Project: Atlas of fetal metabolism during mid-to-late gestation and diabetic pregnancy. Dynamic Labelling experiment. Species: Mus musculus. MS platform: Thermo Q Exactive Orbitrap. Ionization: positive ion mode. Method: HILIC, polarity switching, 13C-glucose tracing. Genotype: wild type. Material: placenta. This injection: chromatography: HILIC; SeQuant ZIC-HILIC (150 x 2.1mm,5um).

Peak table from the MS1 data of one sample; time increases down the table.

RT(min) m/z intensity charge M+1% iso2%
4.76 236.1616 3.1e5 - - -
4.76 118.1207 1.4e5 - - -
4.80 235.1642 4.2e7 1 11 1
4.80 491.3030 1.1e6 1 23 -
4.80 374.2243 4.0e5 1 24 -
4.80 352.2422 2.7e5 - - -
4.80 118.0692 1.9e5 - - -
4.80 117.9833 1.6e5 - - -
4.80 79.0215 1.6e5 - - -
4.80 118.0520 1.5e5 - - -
4.86 118.0860 5.3e8 1 0 -
4.86 119.0893 3.0e7 1 2 -
4.86 258.1493 5.5e5 - - -
4.86 507.2767 2.3e5 - - -
4.86 390.1976 1.2e5 - - -
4.91 156.0415 1.7e6 - - -
4.91 273.1198 1.4e6 1 12 6
4.91 118.0802 1.2e6 1 9 -
4.91 118.0777 4.9e5 - - -
4.91 118.0967 2.8e5 - - -
4.91 218.1378 2.3e5 - - -
4.91 158.0398 1.6e5 - - -
4.96 365.2265 9.5e4 - - -
5.01 248.1482 6.1e6 1 12 1
5.01 144.9270 3.2e5 - - -
5.06 112.1121 4.4e6 1 7 -
5.12 138.0545 9.2e6 1 8 -
5.12 115.0502 7.4e5 - - -
5.12 90.0552 2.4e5 - - -
5.17 133.0604 5.4e5 - - -
5.17 166.0857 4.4e5 - - -
5.17 234.0761 2.6e5 1 7 4
5.17 162.1119 1.0e5 1 9 -
5.23 212.0942 5.3e6 1 7 4
5.23 170.0918 2.1e6 1 7 1
5.23 72.0812 1.0e6 1 6 -
5.23 112.0506 4.9e5 1 5 2
5.23 124.0867 3.3e5 1 6 -
5.23 148.0963 2.3e5 1 6 -
5.23 282.0474 1.7e5 1 9 7
5.28 104.0707 1.2e6 1 4 -
5.28 130.0859 2.0e5 - - -
5.28 194.0839 9.6e4 - - -
5.39 160.9008 2.6e5 - - -
5.39 188.1274 2.5e5 1 9 -
5.39 176.8747 1.6e5 - - -
5.45 94.9298 1.8e5 - - -
5.45 190.0119 1.7e5 1 6 8
5.51 130.0859 5.9e5 1 7 -
5.51 121.0315 1.3e5 - - -
5.51 203.1383 1.2e5 - - -
5.51 216.1221 1.0e5 1 9 -
5.56 182.0806 2.5e6 1 10 -
5.56 136.0752 1.2e6 1 8 -
5.56 165.0541 1.2e6 1 9 -
5.56 176.1275 1.1e6 1 8 -
5.56 160.0963 8.7e5 - - -
5.56 123.0438 5.0e5 1 7 -
5.56 119.0489 3.0e5 1 8 -
5.56 166.0717 3.0e5 1 7 2
5.56 147.0435 2.0e5 1 11 -
5.56 166.0527 1.8e5 - - -
5.56 240.1080 1.2e5 - - -
5.56 96.9219 1.1e5 - - -
5.62 189.1226 1.5e5 1 6 -
5.67 118.0859 4.2e7 1 6 -
5.67 204.1222 1.9e6 1 10 10
5.67 144.1013 8.0e5 1 7 -
5.67 235.1641 5.5e5 1 10 -
5.67 158.1170 2.6e5 1 9 -
5.67 137.0453 1.9e5 - - -
5.67 248.1480 1.8e5 1 13 -
5.67 138.0544 1.6e5 - - -
5.67 192.1222 1.5e5 1 8 -
5.67 117.0676 1.2e5 - - -
5.67 132.1015 1.1e5 - - -
5.72 112.8958 1.4e6 - - -
5.72 152.0561 7.8e5 1 5 -
5.72 114.8928 4.1e5 - - -
5.72 284.0975 3.5e5 1 11 -
5.72 116.0670 2.0e5 - - -
5.78 116.0705 3.5e7 1 0 1
5.78 117.0738 2.1e6 1 9 7
5.78 70.0656 7.5e5 1 6 -
5.78 143.0809 2.6e5 - - -
5.78 322.0532 2.4e5 - - -
5.78 247.0566 1.4e5 - - -
5.84 160.0963 1.7e6 1 8 -
5.84 146.0806 8.9e5 1 5 -
5.84 259.0913 1.5e5 - - -
5.84 100.0758 1.1e5 - - -
5.84 282.1183 9.0e4 - - -
5.89 143.0811 1.3e6 - - -
5.89 262.1272 1.6e5 - - -
5.89 114.0913 1.5e5 - - -
5.89 152.0703 1.4e5 - - -
5.95 175.1069 6.4e5 - - -
6.00 144.9271 2.7e5 - - -
6.00 78.9560 1.0e5 - - -
6.05 160.9009 2.1e6 - - -
6.05 162.0999 5.3e5 - - -
6.05 162.8983 3.5e5 - - -
6.05 162.0943 2.1e5 - - -
6.05 298.8121 2.0e5 - - -
6.05 216.8668 1.5e5 - - -
6.05 162.0832 1.4e5 - - -
6.05 232.8409 1.2e5 - - -
6.05 279.1901 1.1e5 - - -
6.10 176.8746 5.3e6 - - -
6.10 162.1045 2.8e6 - - -
6.10 163.1091 1.9e6 - - -
6.10 162.1023 1.1e6 - - -
6.10 162.0980 4.9e5 - - -
6.10 162.0884 3.8e5 - - -
6.10 160.1101 2.2e5 - - -
6.10 574.0916 1.5e5 - - -
6.14 162.1118 4.8e8 1 8 1
6.14 160.1398 2.1e6 - - -
6.14 178.8727 1.1e6 - - -
6.14 102.0914 7.1e5 - - -
6.14 274.0910 6.8e5 - - -
6.14 348.0674 6.7e5 - - -
6.14 310.1118 6.2e5 - - -
6.14 103.0391 4.7e5 - - -
6.14 200.0676 3.9e5 - - -
6.14 292.1015 3.8e5 - - -
6.14 96.9279 3.1e5 - - -
6.14 386.0231 2.5e5 - - -
6.19 160.1272 1.6e6 - - -
6.19 321.2370 1.6e6 1 16 -
6.19 162.1209 1.2e6 - - -
6.19 323.2162 9.4e5 - - -
6.19 160.1239 6.0e5 - - -
6.19 160.1217 4.2e5 - - -
6.19 162.1251 3.4e5 - - -
6.19 128.0169 3.3e5 - - -
6.19 160.1460 2.3e5 - - -
6.19 319.2576 2.3e5 - - -
6.24 160.1328 3.1e8 1 9 -
6.24 102.0550 1.3e6 - - -
6.24 161.1300 9.8e5 1 20 -
6.24 74.0604 6.2e5 - - -
6.24 101.0598 5.2e5 - - -
6.28 146.1171 1.1e7 1 9 -
6.28 120.0654 3.6e6 1 5 -
6.28 108.0113 2.3e6 - - -
6.28 160.1437 3.8e5 - - -
6.28 160.1541 2.9e5 - - -
6.28 165.9731 2.3e5 - - -
6.28 160.1477 1.7e5 - - -
6.28 79.0216 1.4e5 - - -
6.33 126.0217 5.6e7 1 2 5
6.33 201.9329 7.5e6 1 2 12
6.33 163.9769 6.4e6 - - -
6.33 251.0355 3.3e6 - - -
6.33 108.0114 2.9e6 - - -
6.33 364.9026 2.4e6 - - -
6.33 539.0196 2.0e6 - - -
6.33 148.0034 1.2e6 - - -
6.33 185.9590 1.2e6 - - -
6.33 414.0053 1.0e6 - - -
6.33 451.9612 9.5e5 - - -
6.33 288.9911 8.5e5 - - -
6.33 326.9467 6.6e5 - - -
6.33 366.8999 6.4e5 - - -
6.33 127.0210 4.6e5 - - -
6.33 527.8724 4.2e5 - - -
6.33 165.9755 4.0e5 - - -
6.33 348.9287 3.8e5 - - -
6.33 489.9166 3.8e5 - - -
6.33 167.0475 2.6e5 - - -
6.33 690.8419 2.6e5 - - -
6.33 127.0187 1.7e5 - - -
6.33 529.8696 1.6e5 - - -
6.33 511.8980 1.6e5 - - -
6.33 310.9729 1.6e5 - - -
6.33 191.1021 1.5e5 - - -
6.33 692.8393 1.2e5 - - -
6.38 250.0500 4.2e6 1 7 7
6.38 144.1016 9.7e5 - - -
6.38 257.8989 7.8e5 - - -
6.38 413.0194 3.3e5 - - -
6.38 241.9253 2.1e5 - - -
6.38 420.8687 1.9e5 - - -
6.38 259.8972 1.8e5 - - -
6.43 276.1542 2.9e5 - - -
6.43 100.0758 2.9e5 - - -
6.43 339.8442 2.2e5 - - -
6.43 234.9621 1.3e5 - - -
6.43 395.8106 9.6e4 - - -
6.43 87.0444 9.5e4 - - -
6.48 156.0764 1.1e7 1 7 -
6.48 110.0713 3.1e6 1 5 -
6.48 118.0861 2.9e6 - - -
6.48 194.0321 1.5e5 - - -
6.48 204.1224 1.2e5 - - -
6.48 178.1066 8.7e4 - - -
6.54 176.8747 7.6e6 1 1 22
6.54 94.9298 2.5e6 - - -
6.54 160.9008 1.9e6 - - -
6.54 252.9501 5.1e5 - - -
6.54 162.8989 2.8e5 - - -
6.54 290.9058 1.7e5 - - -
6.54 216.8671 1.5e5 - - -
6.54 144.9270 1.5e5 - - -
6.54 180.8709 1.2e5 - - -
6.54 370.7522 9.9e4 - - -
6.54 276.8304 8.7e4 - - -
6.59 96.9279 4.0e5 - - -
6.59 232.8409 3.0e5 - - -
6.59 298.8122 2.1e5 - - -
6.59 234.8389 8.8e4 - - -
6.64 348.0689 1.2e7 1 11 2
6.64 386.0245 2.8e6 1 10 6
6.64 176.1276 1.9e6 1 8 1
6.64 423.9802 1.1e6 1 11 14
6.64 559.1559 6.1e5 1 21 -
6.64 136.0614 5.3e5 1 6 -
6.64 461.9359 3.9e5 1 12 21
6.64 213.0977 3.7e5 1 10 5
6.64 314.7860 3.6e5 1 3 36
6.64 370.0507 2.5e5 - - -
6.64 408.0063 2.3e5 - - -
6.64 276.1901 1.6e5 1 12 -
6.64 84.0446 1.6e5 - - -
6.64 279.0465 1.5e5 1 10 -
6.64 445.9621 1.2e5 - - -
6.64 194.0840 9.4e4 - - -
6.70 133.0603 6.1e5 1 5 -
6.70 208.9718 2.0e5 - - -
6.70 86.0603 1.3e5 - - -
6.75 147.0759 1.5e7 1 7 4
6.75 130.0496 1.5e7 1 8 4
6.75 132.0653 3.3e6 1 6 1
6.75 664.1135 1.2e6 1 26 6
6.75 90.0552 1.2e6 - - -
6.75 84.0447 1.1e6 - - -
6.75 185.0317 6.5e5 1 7 7
6.75 222.9873 6.3e5 1 5 12
6.75 101.0711 5.5e5 1 7 -
6.75 702.0691 3.4e5 1 26 10
6.75 332.5603 2.5e5 2 29 -
6.75 260.9429 2.2e5 - - -
6.75 740.0245 1.3e5 1 20 17
6.75 129.0657 1.3e5 - - -
6.75 171.0759 1.3e5 - - -
6.75 148.0730 1.1e5 - - -
6.75 207.0135 9.9e4 - - -
6.75 261.1434 9.2e4 - - -
6.80 212.0943 5.2e6 - - -
6.80 123.0551 1.6e6 1 7 -
6.80 364.0623 1.1e6 1 12 6
6.80 290.0858 8.5e5 1 11 -
6.80 326.1067 6.5e5 - - -
6.80 402.0181 4.3e5 - - -
6.80 308.0964 3.8e5 - - -
6.80 93.0652 2.5e5 - - -
6.80 214.0901 2.5e5 1 8 -
6.80 288.0735 2.4e5 - - -
6.80 326.0291 1.4e5 - - -
6.80 348.0874 1.0e5 - - -
6.80 386.0437 9.0e4 - - -
6.86 110.0270 4.9e5 - - -
6.86 96.9279 3.6e5 - - -
6.86 188.1023 9.9e4 - - -
6.91 308.0894 3.4e5 - - -
6.91 346.0450 1.3e5 - - -
6.91 114.0657 8.9e4 - - -
6.96 104.1070 1.1e6 1 5 -
6.96 362.0820 1.5e5 - - -
7.01 258.1090 3.4e7 1 9 1
7.01 296.0647 1.1e7 1 8 7
7.01 148.0599 6.5e6 1 8 7
7.01 132.0702 8.6e5 - - -
7.01 223.9713 8.4e5 1 9 15
7.01 102.0550 7.6e5 1 5 -
7.01 132.0668 5.1e5 - - -
7.01 261.9269 4.5e5 - - -
7.01 207.9975 2.0e5 - - -
7.01 284.1051 2.0e5 - - -
7.01 245.9532 1.4e5 - - -
7.01 263.9251 1.2e5 - - -
7.01 236.9914 1.2e5 - - -
7.01 317.8931 1.1e5 - - -
7.01 259.1066 1.0e5 - - -
7.01 370.0504 8.9e4 - - -
7.06 113.1154 2.7e5 - - -
7.06 132.0595 1.8e5 - - -
7.11 90.0552 4.1e6 1 4 -
7.11 118.0862 2.2e6 - - -
7.11 132.0723 1.7e6 - - -
7.11 170.0320 6.0e5 - - -
7.11 132.0831 5.3e5 - - -
7.11 553.1666 3.7e5 1 15 -
7.11 230.9211 2.6e5 - - -
7.11 389.1777 2.4e5 - - -
7.11 207.9877 1.4e5 - - -
7.11 152.0214 9.2e4 - - -
7.11 72.0553 8.7e4 - - -
7.16 132.0764 2.3e8 1 5 -
7.16 133.0734 2.9e6 1 4 -
7.16 114.0661 1.7e6 1 4 -
7.16 280.0907 4.3e5 - - -
7.16 361.1636 2.9e5 1 9 -
7.16 115.0502 2.5e5 - - -
7.16 263.1452 1.7e5 - - -
7.16 188.9107 1.5e5 - - -
7.16 226.8666 1.5e5 - - -
7.16 87.0789 9.1e4 - - -
7.16 306.0059 9.0e4 - - -
7.21 230.0949 3.4e6 1 8 5
7.21 132.0805 8.3e5 - - -
7.21 186.1052 5.3e5 1 8 -
7.21 326.1066 2.7e5 - - -
7.21 132.0860 1.7e5 - - -
7.21 343.1630 1.6e5 - - -
7.21 308.0971 1.1e5 - - -
7.21 525.1517 1.1e5 - - -
7.26 268.0504 2.9e6 1 7 9
7.26 88.0395 2.6e5 - - -
7.26 209.9557 2.6e5 - - -
7.26 129.0658 2.4e5 - - -
7.26 249.0529 2.2e5 - - -
7.26 116.0341 1.7e5 - - -
7.26 247.9113 1.2e5 - - -
7.31 134.0443 1.1e6 1 8 -
7.31 190.1179 4.4e5 - - -
7.31 162.0755 2.3e5 - - -
7.31 144.0650 1.4e5 - - -
7.31 217.1288 1.3e5 - - -
7.31 259.9841 1.1e5 - - -
7.37 148.0600 4.0e6 1 9 8
7.37 222.0284 2.5e6 1 6 7
7.37 102.0551 4.4e5 - - -
7.37 106.0499 2.1e5 - - -
7.37 162.9552 1.3e5 - - -
7.37 207.9974 8.9e4 - - -
7.42 250.0500 2.7e6 1 7 8
7.42 118.0861 1.6e6 - - -
7.42 162.1120 1.3e6 - - -
7.42 216.0624 4.2e5 - - -
7.42 275.0515 1.9e5 1 8 -
7.42 254.0179 1.8e5 - - -
7.47 146.0920 2.4e6 1 5 1
7.47 192.0318 7.3e5 1 9 4
7.47 146.0266 3.7e5 1 7 18
7.47 195.0420 1.3e5 - - -
7.52 160.1076 6.2e5 1 6 -
7.52 184.0620 9.7e4 - - -
7.58 184.0728 3.7e7 1 5 1
7.58 262.0495 1.6e5 - - -
7.58 124.9997 1.4e5 - - -
7.58 185.0701 1.1e5 - - -
7.58 367.1377 1.0e5 - - -
7.58 76.0397 9.6e4 - - -
7.58 433.1151 8.6e4 - - -
7.63 104.0707 1.0e6 1 4 -
7.63 206.0546 5.1e5 1 6 -
7.63 86.0604 3.5e5 1 4 -
7.63 276.1179 2.1e5 1 12 -
7.63 98.9844 1.4e5 - - -
7.69 87.0444 4.5e5 1 5 -
7.69 249.0531 2.0e5 - - -
7.69 336.1386 1.1e5 1 12 -
7.69 101.0598 9.3e4 - - -
7.74 176.1026 8.9e5 1 8 -
7.74 159.0760 8.6e5 1 8 1
7.74 114.0913 1.5e5 - - -
7.74 560.0768 1.1e5 - - -
7.74 113.0709 8.7e4 - - -
7.80 152.0484 1.2e6 1 3 4
7.80 489.1126 9.9e5 1 16 3
7.80 168.0433 6.0e5 1 3 4
7.80 214.0581 2.2e5 1 10 8
7.85 325.0418 3.3e5 1 11 -
7.85 146.0266 2.2e5 - - -
7.85 97.0286 1.5e5 - - -
7.90 118.0611 1.0e7 1 0 1
7.90 212.0426 2.1e6 1 4 1
7.90 119.0643 3.3e5 - - -
7.90 329.1475 1.6e5 1 11 -
7.90 216.0137 1.3e5 - - -
7.96 608.0864 6.7e5 1 20 7
7.96 162.1120 5.9e5 - - -
7.96 204.0861 5.8e5 1 8 -
7.96 132.0765 4.7e5 - - -
7.96 101.0347 2.9e5 - - -
7.96 138.0546 2.2e5 1 7 -
7.96 112.0506 1.4e5 - - -
7.96 630.0682 1.3e5 1 25 -
7.96 646.0420 9.3e4 1 19 -
8.01 615.1520 1.4e5 1 20 -
8.01 209.0681 9.3e4 1 8 -
8.07 381.0777 2.0e5 1 13 6
8.07 179.9818 1.9e5 - - -
8.12 102.0551 1.1e5 - - -
8.12 365.1038 9.9e4 1 18 -
8.12 360.1485 8.7e4 1 19 -
8.18 399.1429 1.4e6 1 16 4
8.18 428.0349 9.7e5 1 10 3
